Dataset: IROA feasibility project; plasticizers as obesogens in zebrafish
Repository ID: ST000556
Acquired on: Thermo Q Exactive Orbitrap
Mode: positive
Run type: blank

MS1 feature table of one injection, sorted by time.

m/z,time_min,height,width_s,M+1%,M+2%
83.536,7.70,9.6e4,3,-,-
90.507,7.70,7.2e4,7,-,-
77.999,7.71,6.1e4,4,-,-
195.099,7.71,4.7e4,12,-,-
83.536,7.71,8.0e4,2,-,-
393.207,7.71,5.6e4,2,22,-
371.226,7.71,5.0e4,2,-,-
99.504,7.71,2.1e4,5,-,-
90.009,7.72,1.6e4,3,-,-
90.502,7.72,9.2e4,3,-,-
102.005,7.72,5.3e4,3,-,-
73.532,7.73,6.8e4,1,-,-
72.009,7.73,3.6e4,96,-,-
223.093,7.73,3.1e4,15,-,-
177.113,7.73,2.6e4,3,-,-
83.037,7.74,7.4e4,2,-,-
73.532,7.74,6.7e4,3,-,-
70.514,7.75,5.6e4,16,-,-
81.540,7.75,1.8e4,19,-,-
90.549,7.75,1.1e5,22,-,-
132.809,7.76,2.3e4,6,-,-
90.436,7.76,1.7e4,2,-,-
104.523,7.76,1.7e4,2,-,-
90.506,7.76,6.5e4,2,-,-
125.059,7.76,5.0e4,19,-,-
144.081,7.77,2.5e4,5,-,-
243.182,7.78,1.3e5,5,32,-
99.526,7.78,1.7e4,3,-,-
115.075,7.79,1.1e5,3,-,-
83.536,7.80,9.6e4,2,-,-
83.517,7.80,6.5e4,7,-,-
239.125,7.81,3.5e4,3,-,-
83.037,7.81,7.3e4,3,-,-
85.051,7.81,1.7e4,17,-,-
204.138,7.82,5.0e4,3,16,-
146.039,7.82,1.7e4,3,-,-
108.536,7.82,3.3e4,4,-,-
224.127,7.83,4.1e4,3,-,-
402.231,7.83,3.5e4,2,26,-
103.526,7.83,1.7e4,6,-,-
91.524,7.84,1.3e5,11,-,-
99.505,7.84,2.7e4,14,-,-
77.999,7.86,5.8e4,3,-,-
88.509,7.86,1.6e4,1,-,-
437.236,7.87,3.8e4,2,-,-
415.251,7.87,2.8e4,2,-,-
82.519,7.87,2.6e4,14,-,-
167.069,7.87,1.7e4,14,-,-
83.536,7.88,9.6e4,4,-,-
102.063,7.88,4.9e4,3,-,-
221.170,7.88,3.5e4,5,-,-
209.078,7.88,3.0e4,9,-,-
103.508,7.88,1.7e4,8,-,-
73.532,7.88,7.1e4,5,-,-
83.037,7.88,7.0e4,2,-,-
96.526,7.88,6.0e4,179,-,-
218.984,7.88,5.5e4,234,-,-
79.516,7.89,1.8e4,2,-,-
89.008,7.89,1.7e4,2,-,-
208.133,7.89,4.7e4,2,-,-
83.536,7.90,9.9e4,4,-,-
99.506,7.90,2.5e4,5,-,-
129.536,7.90,1.6e4,6,-,-
143.070,7.90,2.6e4,12,-,-
129.052,7.90,1.9e4,41,-,-
193.083,7.90,1.7e4,8,-,-
330.203,7.91,2.0e4,2,-,-
141.044,7.91,2.0e4,6,-,-
83.037,7.92,6.6e4,5,-,-
183.101,7.92,2.8e4,22,-,-
134.991,7.93,2.1e4,10,-,-
82.518,7.94,2.2e4,2,-,-
78.999,7.94,1.8e4,8,-,-
91.524,7.95,1.3e5,7,-,-
83.517,7.95,7.1e4,4,-,-
77.999,7.95,5.3e4,2,-,-
381.114,7.95,3.6e4,2,-,-
83.536,7.95,9.2e4,1,-,-
77.999,7.96,6.1e4,2,-,-
90.009,7.96,1.7e4,12,-,-
73.532,7.97,7.0e4,2,-,-
446.258,7.98,3.1e4,2,-,-
297.095,7.98,2.1e4,2,-,-
251.125,7.98,1.9e4,3,-,-
103.532,7.98,2.0e4,7,-,-
337.088,7.99,7.5e4,3,18,-
102.062,7.99,6.0e4,5,-,-
222.148,7.99,2.1e4,3,-,-
481.261,7.99,2.0e4,2,-,-
99.559,7.99,1.8e4,3,-,-
459.277,7.99,1.8e4,2,-,-
476.306,7.99,9.1e4,2,23,-
81.501,7.99,1.9e4,15,-,-
83.037,8.00,7.3e4,14,-,-
82.019,8.00,3.1e4,3,-,-
246.206,8.00,2.6e4,10,-,-
131.533,8.00,1.7e4,2,-,-
83.536,8.00,9.1e4,1,-,-
77.999,8.00,5.8e4,4,-,-
88.509,8.00,1.9e4,3,-,-
90.549,8.02,9.9e4,4,-,-
83.517,8.02,6.6e4,3,-,-
131.533,8.03,3.0e4,1,-,-
99.014,8.03,1.2e5,15,-,-
177.100,8.04,1.2e5,2,8,-
128.107,8.04,5.7e4,3,-,-
200.175,8.04,4.0e4,2,-,-
86.060,8.04,3.4e4,3,-,-
88.509,8.04,1.7e4,3,-,-
83.536,8.04,9.1e4,3,-,-
237.109,8.04,2.0e4,6,-,-
137.132,8.04,1.6e4,5,-,-
182.107,8.05,8.5e4,3,24,-
102.063,8.06,4.2e4,2,-,-
81.014,8.06,4.1e4,2,-,-
136.112,8.06,2.2e4,3,-,-
363.207,8.06,1.8e4,4,-,-
109.022,8.07,9.9e4,30,-,-
90.549,8.07,1.0e5,6,-,-
82.519,8.07,3.3e4,2,-,-
172.996,8.07,2.4e4,99,-,-
153.026,8.08,1.7e4,4,-,-
77.999,8.08,5.9e4,9,-,-
154.990,8.09,9.0e4,252,-,-
82.019,8.09,3.3e4,5,-,-
90.506,8.10,9.3e4,7,-,-
253.094,8.10,2.1e4,2,-,-
269.135,8.11,2.2e4,4,-,-
150.026,8.11,1.7e4,9,-,-
520.332,8.11,5.9e4,2,22,-
167.105,8.11,3.8e4,5,-,-
90.436,8.11,1.8e4,2,-,-
271.115,8.12,2.2e4,6,-,-
127.112,8.12,7.7e4,6,-,-
99.558,8.12,2.2e4,6,-,-
169.122,8.12,1.9e4,6,-,-
109.101,8.12,6.0e4,6,7,-
197.078,8.12,5.5e4,12,-,-
144.020,8.13,4.9e4,14,-,-
82.019,8.13,3.3e4,8,-,-
139.075,8.13,2.4e4,14,-,-
167.033,8.14,6.1e4,15,-,-
269.171,8.15,4.0e4,3,-,-
99.044,8.15,1.8e4,17,-,-
73.532,8.15,6.5e4,2,-,-
70.514,8.15,5.3e4,26,-,-
316.212,8.15,2.1e4,2,-,-
211.169,8.16,2.6e4,2,-,-
153.139,8.16,2.4e4,3,-,-
81.500,8.16,1.9e4,8,-,-
90.549,8.16,1.0e5,4,-,-
330.204,8.16,8.8e4,2,22,-
102.062,8.16,6.3e4,2,-,-
195.993,8.16,5.1e4,254,-,-
293.190,8.16,2.8e4,2,-,-
199.094,8.16,2.7e4,7,-,-
206.117,8.16,2.6e4,2,-,-
90.507,8.16,8.3e4,6,-,-
197.117,8.16,2.1e4,6,-,-
191.068,8.17,2.7e4,6,-,-
183.988,8.17,1.6e4,8,-,-
124.544,8.17,2.0e4,1,-,-
73.532,8.18,6.9e4,2,-,-
279.156,8.18,4.2e4,6,-,-
169.086,8.20,6.7e4,8,-,-
105.531,8.20,1.6e4,10,-,-
83.536,8.20,8.6e4,3,-,-
90.507,8.20,7.0e4,4,-,-
83.517,8.21,8.8e4,10,-,-
564.360,8.21,3.5e4,2,-,-
73.532,8.22,7.4e4,2,-,-
77.999,8.23,5.5e4,2,-,-
427.185,8.24,3.0e4,2,33,-
83.536,8.24,8.7e4,2,-,-
188.128,8.24,2.3e4,3,-,-
73.532,8.25,6.4e4,2,-,-
269.135,8.25,3.2e4,3,-,-
82.519,8.25,2.4e4,10,-,-
102.062,8.25,5.9e4,3,-,-
170.118,8.25,3.2e4,3,-,-
91.542,8.25,2.6e4,17,-,-
99.014,8.26,9.8e4,5,-,-
83.037,8.26,7.3e4,3,-,-
163.998,8.26,1.7e4,4,-,-
137.096,8.26,1.6e4,6,-,-
169.998,8.27,3.4e4,185,-,-
83.517,8.28,6.5e4,2,-,-
273.954,8.28,1.9e4,9,-,-
205.083,8.28,1.9e4,12,-,-
211.094,8.28,4.1e4,14,-,-
131.533,8.28,2.5e4,2,-,-
413.264,8.28,2.0e4,39,-,-
77.999,8.29,5.7e4,3,-,-
99.558,8.29,2.5e4,8,-,-
90.549,8.30,1.1e5,4,-,-
83.536,8.30,9.9e4,5,-,-
608.383,8.31,2.0e4,1,-,-
123.040,8.31,5.9e4,246,-,-
315.687,8.31,2.1e4,1,-,-
83.517,8.32,8.0e4,4,-,-
73.532,8.32,7.4e4,5,-,-
304.696,8.32,1.8e4,2,-,-
116.107,8.32,1.7e4,4,-,-
90.436,8.32,1.7e4,2,-,-
99.505,8.33,2.8e4,19,-,-
91.524,8.34,1.3e5,19,-,-
88.076,8.34,1.3e5,231,-,-
230.153,8.34,2.4e4,2,-,-
231.123,8.35,3.6e4,3,-,-
459.254,8.35,2.0e4,3,-,-
115.016,8.35,1.8e4,3,-,-
199.130,8.35,1.7e4,1,-,-
83.037,8.35,6.8e4,4,-,-
110.009,8.35,3.0e4,9,-,-
70.514,8.35,6.0e4,18,-,-
82.019,8.35,3.8e4,3,-,-
99.014,8.36,1.0e5,21,-,-
90.507,8.36,6.9e4,4,-,-
192.102,8.36,3.4e4,3,-,-
81.014,8.36,3.4e4,10,-,-
78.999,8.36,1.8e4,4,-,-
90.550,8.36,8.9e4,2,-,-
102.062,8.36,6.7e4,2,-,-
271.115,8.36,6.7e4,4,-,-
269.135,8.37,2.8e4,4,-,-
83.517,8.37,7.8e4,4,-,-
83.536,8.38,8.3e4,1,-,-
94.521,8.38,5.8e4,214,-,-
81.070,8.38,2.3e4,4,-,-
169.122,8.38,6.6e4,5,-,-
82.519,8.38,2.9e4,12,-,-
170.125,8.38,1.7e4,3,-,-
230.138,8.39,3.5e4,10,-,-
232.133,8.39,1.7e4,2,-,-
335.221,8.39,2.8e4,2,-,-
318.195,8.39,1.7e4,1,-,-
151.112,8.40,6.4e4,4,8,-
213.111,8.40,2.7e4,12,-,-
133.101,8.40,2.3e4,4,-,-
235.093,8.40,1.2e5,8,15,-
81.541,8.40,1.7e4,25,-,-
337.699,8.40,1.6e4,1,-,-
102.062,8.41,6.9e4,3,-,-
127.075,8.41,3.5e4,58,-,-
172.133,8.41,3.5e4,13,-,-
207.099,8.41,1.9e4,3,-,-
83.536,8.42,9.2e4,2,-,-
83.037,8.42,8.4e4,5,-,-
73.532,8.42,7.2e4,2,-,-
123.080,8.42,3.2e4,32,-,-
81.502,8.42,1.9e4,5,-,-
99.526,8.42,1.7e4,3,-,-
251.184,8.43,1.2e5,5,14,-
168.109,8.43,1.1e5,2,29,-
177.113,8.43,2.2e4,29,-,-
199.094,8.44,2.3e4,3,-,-
335.211,8.44,2.0e4,2,-,-
105.531,8.44,1.7e4,8,-,-
459.255,8.45,2.8e4,2,-,-
197.992,8.45,2.1e4,28,-,-
187.097,8.45,2.1e4,5,-,-
287.088,8.45,1.8e4,9,-,-
99.558,8.46,2.4e4,6,-,-
133.065,8.46,5.8e4,2,-,-
142.070,8.46,2.3e4,2,-,-
198.710,8.46,2.1e4,2,-,-
83.517,8.47,7.8e4,3,-,-
145.122,8.47,4.8e4,2,-,-
114.497,8.47,4.0e4,147,-,-
155.059,8.47,1.7e4,3,-,-
357.235,8.48,2.9e4,2,44,-
81.539,8.49,2.2e4,18,-,-
98.515,8.49,1.9e4,2,-,-
73.532,8.49,7.0e4,2,-,-
83.037,8.49,6.5e4,6,-,-
119.013,8.49,6.6e4,175,-,-
85.076,8.50,2.3e4,1,-,-
131.106,8.50,1.8e4,8,-,-
207.158,8.51,7.3e4,9,-,-
229.141,8.51,7.1e4,9,-,-
459.255,8.51,5.7e4,2,24,-
397.176,8.51,2.3e4,2,-,-
437.275,8.51,1.7e4,2,-,-
238.114,8.51,2.3e4,2,-,-
255.119,8.52,2.5e4,12,-,-
125.096,8.52,4.8e4,10,-,-
117.102,8.52,1.8e4,3,-,-
83.517,8.53,8.1e4,3,-,-
73.532,8.53,7.6e4,3,-,-
204.102,8.53,2.6e4,2,-,-
91.524,8.53,1.3e5,6,-,-
102.006,8.53,8.4e4,5,-,-
143.106,8.53,6.3e4,6,-,-
82.019,8.53,4.4e4,2,-,-
91.505,8.53,3.7e4,15,-,-
81.501,8.53,2.0e4,3,-,-
181.084,8.54,1.7e4,3,-,-
269.136,8.54,1.7e4,8,-,-
363.237,8.55,5.1e4,3,11,-
201.096,8.55,2.4e4,2,-,-
379.247,8.55,2.6e4,2,32,-
81.014,8.56,3.0e4,6,-,-
90.009,8.56,2.1e4,5,-,-
88.509,8.56,1.9e4,8,-,-
285.130,8.56,2.9e4,4,-,-
277.068,8.57,5.2e4,3,-,-
139.075,8.57,3.7e4,7,-,-
283.180,8.57,1.9e4,1,-,-
91.524,8.57,1.3e5,10,-,-
127.539,8.57,2.1e4,4,-,-
137.045,8.57,2.0e4,3,-,-
85.051,8.57,1.7e4,3,-,-
197.078,8.58,1.9e4,4,-,-
99.559,8.58,1.7e4,2,-,-
167.107,8.58,1.7e4,2,-,-
175.096,8.58,1.2e5,4,5,-
90.521,8.58,1.2e5,3,-,-
93.024,8.58,4.1e4,186,-,-
129.091,8.58,3.9e4,7,-,-
148.553,8.58,2.8e4,3,-,-
129.052,8.58,2.2e4,11,-,-
183.132,8.58,2.1e4,3,-,-
90.503,8.59,1.1e5,8,-,-
136.544,8.59,9.2e4,4,-,-
102.007,8.59,8.1e4,1,-,-
77.999,8.59,6.8e4,20,-,-
81.501,8.59,2.1e4,5,-,-
207.099,8.59,2.0e4,12,-,-
254.069,8.59,1.8e4,3,-,-
82.019,8.60,4.4e4,8,-,-
104.507,8.60,1.7e4,2,-,-
73.532,8.61,7.6e4,6,-,-
146.499,8.61,2.0e4,13,-,-
149.059,8.61,1.9e4,6,-,-
401.261,8.62,1.9e4,2,-,-
83.536,8.63,8.6e4,7,-,-
167.977,8.63,1.9e4,2,-,-
83.037,8.63,6.9e4,8,-,-
165.089,8.63,1.9e4,5,-,-
267.157,8.64,2.4e4,6,-,-
90.436,8.64,1.7e4,1,-,-
363.237,8.65,7.0e4,2,21,-
168.110,8.65,4.0e4,3,30,-
214.143,8.65,1.9e4,9,-,-
131.533,8.65,4.7e4,1,-,-
130.492,8.65,2.8e4,13,-,-
221.609,8.65,2.4e4,2,40,-
135.117,8.65,2.0e4,4,-,-
132.531,8.65,1.8e4,2,-,-
92.023,8.66,3.5e4,25,-,-
201.096,8.66,2.1e4,2,-,-
125.132,8.66,1.9e4,2,-,-
90.503,8.66,1.0e5,4,-,-
271.115,8.66,4.7e4,4,-,-
191.070,8.67,2.1e4,3,-,-
85.076,8.67,1.9e4,3,-,-
74.032,8.67,1.6e4,3,-,-
151.041,8.67,3.0e4,4,-,-
144.031,8.68,5.8e4,6,-,-
168.055,8.68,2.5e4,6,-,-
177.133,8.68,1.9e4,2,-,-
169.052,8.68,1.9e4,4,-,-
177.040,8.69,4.6e4,6,-,-
132.523,8.69,3.8e4,7,-,-
150.044,8.70,3.6e4,7,-,-
329.156,8.70,2.7e4,2,-,-
146.096,8.70,4.1e4,3,-,-
83.517,8.71,8.5e4,13,-,-
90.506,8.71,7.2e4,3,-,-
153.050,8.71,3.2e4,2,-,-
81.014,8.71,2.8e4,8,-,-
83.536,8.72,8.8e4,3,-,-
176.143,8.72,2.5e4,3,-,-
99.559,8.72,2.3e4,4,-,-
114.026,8.72,2.0e4,9,-,-
155.059,8.72,1.6e4,2,-,-
73.532,8.72,7.4e4,3,-,-
212.141,8.72,6.0e4,2,-,-
77.999,8.72,5.8e4,4,-,-
164.558,8.72,3.6e4,2,-,-
210.101,8.72,1.6e4,1,-,-
201.096,8.73,5.9e4,3,24,-
361.190,8.73,4.7e4,2,24,-
137.132,8.73,2.5e4,4,-,-
385.218,8.73,2.4e4,4,-,-
221.609,8.73,5.4e4,3,26,-
102.006,8.73,9.0e4,14,-,-
245.137,8.73,3.1e4,2,-,-
285.130,8.74,2.6e4,4,-,-
205.133,8.74,1.7e4,2,-,-
113.096,8.74,1.6e4,5,-,-
110.009,8.74,3.1e4,20,-,-
84.081,8.74,1.9e4,5,-,-
109.022,8.75,9.9e4,40,-,-
83.037,8.75,7.0e4,4,-,-
97.534,8.75,6.0e4,172,-,-
171.005,8.76,4.2e4,249,-,-
91.505,8.76,3.7e4,36,-,-
459.254,8.76,2.9e4,2,-,-
77.998,8.77,5.5e4,1,-,-
